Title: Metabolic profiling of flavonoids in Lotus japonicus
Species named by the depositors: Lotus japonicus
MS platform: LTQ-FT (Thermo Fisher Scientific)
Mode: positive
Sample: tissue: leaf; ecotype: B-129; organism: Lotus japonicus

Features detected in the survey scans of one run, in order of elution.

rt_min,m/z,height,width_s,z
16.50,376.0339,2.1e4,16,-
16.50,399.0570,2.0e4,14,-
16.51,252.2179,7.9e4,14,-
16.53,390.6409,9.4e4,9,2
16.53,267.0874,4.2e4,12,2
16.53,402.6242,3.8e4,9,2
16.53,286.0699,3.7e4,9,-
16.55,522.1807,9.0e4,7,2
16.55,761.3021,9.0e4,6,2
16.55,526.1778,7.9e4,7,2
16.55,811.4223,5.9e4,408,-
16.55,649.7317,5.3e4,6,2
16.55,539.1855,4.4e4,9,1
16.55,398.6271,4.3e4,10,2
16.55,527.1761,4.3e4,7,2
16.55,548.1327,3.9e4,9,-
16.55,528.1753,3.5e4,6,-
16.55,579.1739,3.3e4,10,-
16.55,884.8564,2.3e4,6,2
16.56,645.7346,5.9e4,7,2
16.56,814.9929,5.5e4,16,1
16.56,512.2476,3.9e4,7,1
16.56,410.1675,3.4e4,8,1
16.56,397.0601,3.2e4,13,-
16.58,250.2104,4.5e4,60,-
16.58,287.1113,2.2e4,8,-
16.58,376.0340,2.1e4,19,-
16.58,424.1767,2.1e4,7,-
16.59,812.9955,2.5e4,13,1
16.59,811.9237,2.0e4,199,-
16.61,816.9896,5.1e4,16,-
16.61,818.9869,2.7e4,16,1
16.62,295.2684,5.6e4,25,1
16.69,295.2684,5.7e4,4,1
16.70,267.2370,2.2e4,9,-
16.72,252.2179,8.1e4,20,-
16.83,427.4707,6.7e4,13,2
16.85,336.3121,1.2e5,5,-
16.85,287.1113,2.5e4,9,-
16.86,295.2684,5.6e4,16,-
16.90,427.7216,5.8e4,12,-
16.91,272.1924,3.5e4,11,-
17.01,267.2370,2.1e4,18,-
17.11,295.2684,5.7e4,7,-
17.18,250.2103,4.0e4,9,-
17.20,267.2370,2.3e4,9,-
17.27,271.0758,2.7e4,17,-
17.27,267.2369,2.1e4,4,-
17.43,252.2179,8.6e4,29,-
17.62,272.1924,3.7e4,15,1
17.65,267.2370,2.3e4,7,-
17.76,295.2684,6.0e4,15,1
17.80,328.1081,2.2e4,10,-
17.88,562.1100,2.3e4,9,3
17.89,279.1561,9.1e4,3,-
17.94,262.1295,3.2e4,7,-
17.97,540.2791,6.1e4,8,1
17.97,250.2104,4.3e4,27,-
17.97,411.6646,3.5e4,7,2
17.97,281.1032,3.4e4,8,-
17.97,300.0856,2.3e4,9,-
17.98,542.2261,2.8e4,7,2
18.00,262.1297,4.5e4,8,-
18.00,580.6313,3.7e4,8,-
18.00,580.4638,3.6e4,7,3
18.00,696.3557,3.1e4,8,-
18.00,804.9123,2.0e4,11,2
18.01,536.9434,9.9e4,10,3
18.01,644.1309,9.6e4,12,-
18.01,696.5563,2.8e4,9,-
18.01,537.4448,2.4e4,11,-
18.03,644.3315,8.2e4,10,-
18.03,644.5320,5.5e4,8,-
18.05,252.2179,8.7e4,29,-
18.05,537.1106,7.4e4,10,-
18.08,581.7858,3.0e4,8,-
18.08,644.7316,2.3e4,15,-
18.08,423.3644,2.1e4,9,-
18.09,592.5080,9.5e4,11,-
18.09,739.3806,6.2e4,9,2
18.09,494.0915,3.2e4,9,-
18.09,423.2209,2.9e4,10,-
18.11,739.6314,9.3e4,10,2
18.11,671.3328,7.3e4,10,-
18.11,559.2774,6.1e4,10,3
18.11,670.9315,3.4e4,9,-
18.11,671.5332,3.3e4,8,-
18.11,422.9345,3.3e4,9,-
18.11,423.0777,3.1e4,10,-
18.11,671.7339,3.0e4,7,-
18.11,581.6189,2.8e4,9,3
18.11,641.7471,2.0e4,11,-
18.12,559.4444,8.2e4,10,3
18.12,671.1322,7.4e4,9,-
18.12,250.2104,4.4e4,6,-
18.12,581.4518,3.0e4,10,2
18.14,697.5409,2.3e4,13,-
18.16,838.9143,2.1e4,7,-
18.17,282.0958,6.1e4,4,-
18.17,643.9293,5.3e4,18,-
18.17,277.1405,4.6e4,4,-
18.17,580.1267,2.2e4,7,-
18.19,536.7754,5.6e4,18,-
18.19,536.6074,5.5e4,10,-
18.19,602.7961,2.3e4,6,-
18.20,643.7277,5.2e4,9,-
18.20,543.2186,2.3e4,9,-
18.20,695.5491,2.2e4,6,-
18.22,451.2798,3.9e4,27,1
18.22,579.7919,3.7e4,6,-
18.22,643.5270,3.6e4,8,-
18.22,311.0750,3.0e4,7,-
18.22,536.4402,3.0e4,11,-
18.23,279.0874,3.4e4,7,2
18.25,541.2031,8.3e4,8,1
18.25,277.1405,8.2e4,7,1
18.25,408.6409,4.1e4,8,2
18.25,538.1944,4.0e4,7,2
18.25,563.1855,2.9e4,7,-
18.26,552.1455,5.5e4,10,-
18.26,667.7481,2.1e4,7,2
18.29,250.2104,4.2e4,16,-
18.31,425.1937,8.1e4,8,1
18.36,414.2867,1.0e5,9,1
18.36,252.2179,7.9e4,12,-
18.36,372.2396,2.9e4,9,1
18.36,360.2032,2.9e4,9,-
18.37,272.1930,3.5e4,6,-
18.50,252.2179,8.2e4,5,-
18.50,295.2684,6.4e4,24,-
18.50,250.2103,4.0e4,11,-
18.50,592.5080,2.4e4,18,-
18.55,272.1924,3.8e4,5,-
18.57,252.2179,8.9e4,34,-
18.57,1022.4003,2.1e4,8,2
18.58,956.3781,2.3e4,9,2
18.61,250.2104,4.0e4,20,-
18.63,295.2684,6.0e4,25,1
18.67,279.1561,2.4e4,4,-
18.70,284.1115,4.8e4,5,-
18.74,279.1561,6.1e4,5,-
18.74,267.2370,2.6e4,33,-
18.77,262.1295,5.5e4,5,1
18.77,588.9077,3.1e4,13,-
18.78,284.1116,9.3e4,9,-
18.80,545.2343,4.1e4,10,1
18.82,279.1562,7.4e4,12,1
18.82,277.1405,3.6e4,4,-
18.82,523.2522,3.0e4,10,1
18.82,282.0958,3.0e4,5,-
18.82,392.1503,2.6e4,11,1
18.83,490.9240,2.5e4,7,-
18.85,588.7072,2.9e4,12,-
18.85,490.7570,2.8e4,11,-
18.86,282.0959,1.0e5,3,-
18.86,260.1139,5.6e4,3,-
18.93,377.0430,6.0e4,150,-
18.93,278.1438,4.7e4,4,-
18.93,279.0873,3.1e4,4,-
18.94,277.1369,2.0e4,6,-
18.96,543.2188,1.1e5,13,1
18.96,301.1406,4.4e4,4,-
18.96,541.1867,2.5e4,18,-
18.96,394.1661,2.0e4,10,-
18.98,283.0992,7.0e4,9,-
18.98,279.0874,4.6e4,4,2
18.98,538.2635,3.4e4,13,-
18.98,489.6683,2.7e4,7,-
18.98,376.0341,2.2e4,54,-
19.00,572.1333,7.0e4,21,1
19.02,305.1720,8.9e4,6,-
19.02,539.1980,3.2e4,17,-
19.03,408.6411,1.2e5,20,-
19.03,298.0701,7.7e4,12,-
19.03,546.6833,6.5e4,15,-
19.03,416.6274,4.8e4,18,-
19.03,536.2361,3.0e4,6,1
19.03,670.7577,2.5e4,8,-
19.05,679.7323,1.1e5,14,2
19.05,563.1861,7.1e4,19,-
19.05,675.2310,4.1e4,15,-
19.05,551.6784,3.4e4,16,-
19.05,1056.4125,2.4e4,12,2
19.05,376.0344,2.2e4,5,-
19.05,935.3452,2.0e4,8,-
19.07,675.7351,1.1e5,14,2
19.07,259.6108,7.7e4,13,2
19.07,926.8582,5.6e4,11,2
19.07,805.2891,5.1e4,14,2
19.07,280.1404,3.4e4,10,-
19.07,259.6089,2.9e4,11,2
19.07,539.2480,2.9e4,11,-
19.07,811.2856,2.3e4,15,2
19.07,938.8417,2.2e4,9,2
19.07,660.7547,2.1e4,10,-
19.08,550.1785,1.2e5,15,2
19.08,301.1408,7.6e4,15,1
19.08,259.6120,6.4e4,7,2
19.08,279.0875,6.2e4,9,-
19.08,270.6021,5.0e4,17,2
